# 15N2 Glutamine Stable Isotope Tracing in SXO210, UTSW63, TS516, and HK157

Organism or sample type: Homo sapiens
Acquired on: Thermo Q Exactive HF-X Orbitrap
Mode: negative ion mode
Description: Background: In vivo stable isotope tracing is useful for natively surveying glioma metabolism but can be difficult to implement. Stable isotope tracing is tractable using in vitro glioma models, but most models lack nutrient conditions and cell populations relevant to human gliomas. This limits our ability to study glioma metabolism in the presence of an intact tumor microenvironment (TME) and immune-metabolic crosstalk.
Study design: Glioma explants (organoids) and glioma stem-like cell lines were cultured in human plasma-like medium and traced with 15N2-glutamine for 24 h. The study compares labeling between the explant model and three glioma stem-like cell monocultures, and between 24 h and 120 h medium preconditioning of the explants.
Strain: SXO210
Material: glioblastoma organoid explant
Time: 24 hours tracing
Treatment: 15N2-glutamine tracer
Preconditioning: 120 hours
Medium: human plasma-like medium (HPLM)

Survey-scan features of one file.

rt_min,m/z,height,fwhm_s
4.01,187.134,7.3e4,20
4.01,351.149,6.5e4,17
4.03,167.837,1.7e5,15
4.03,233.155,6.0e4,31
4.05,132.868,7.8e4,43
4.05,101.042,5.8e4,17
4.05,147.066,5.7e4,13
4.07,185.112,7.9e4,97
4.07,134.895,7.8e4,25
4.07,447.193,7.6e4,12
4.07,97.030,5.6e4,17
4.09,117.056,2.0e5,16
4.09,277.129,6.4e4,9
4.09,250.124,6.1e4,46
4.09,129.031,6.0e4,19
4.13,132.929,6.1e4,35
4.16,192.067,1.2e6,10
4.16,159.103,4.2e5,14
4.16,293.143,5.8e4,9
4.18,200.129,1.8e5,13
4.18,516.209,1.0e5,8
4.18,329.197,8.6e4,17
4.18,257.601,6.1e4,10
4.18,170.057,5.7e4,12
4.20,158.082,2.5e5,14
4.20,169.018,1.2e5,13
4.22,133.051,1.1e5,12
4.22,196.043,8.1e4,12
4.22,380.906,6.6e4,63
4.24,255.238,8.5e4,26
4.24,461.240,5.8e4,7
4.26,295.140,1.1e5,9
4.26,453.212,8.9e4,9
4.26,101.080,5.9e4,22
4.28,83.025,4.5e5,8
4.28,106.041,3.9e5,7
4.28,215.111,3.8e5,9
4.28,130.931,1.1e5,34
4.28,241.120,5.9e4,8
4.32,607.363,7.7e4,14
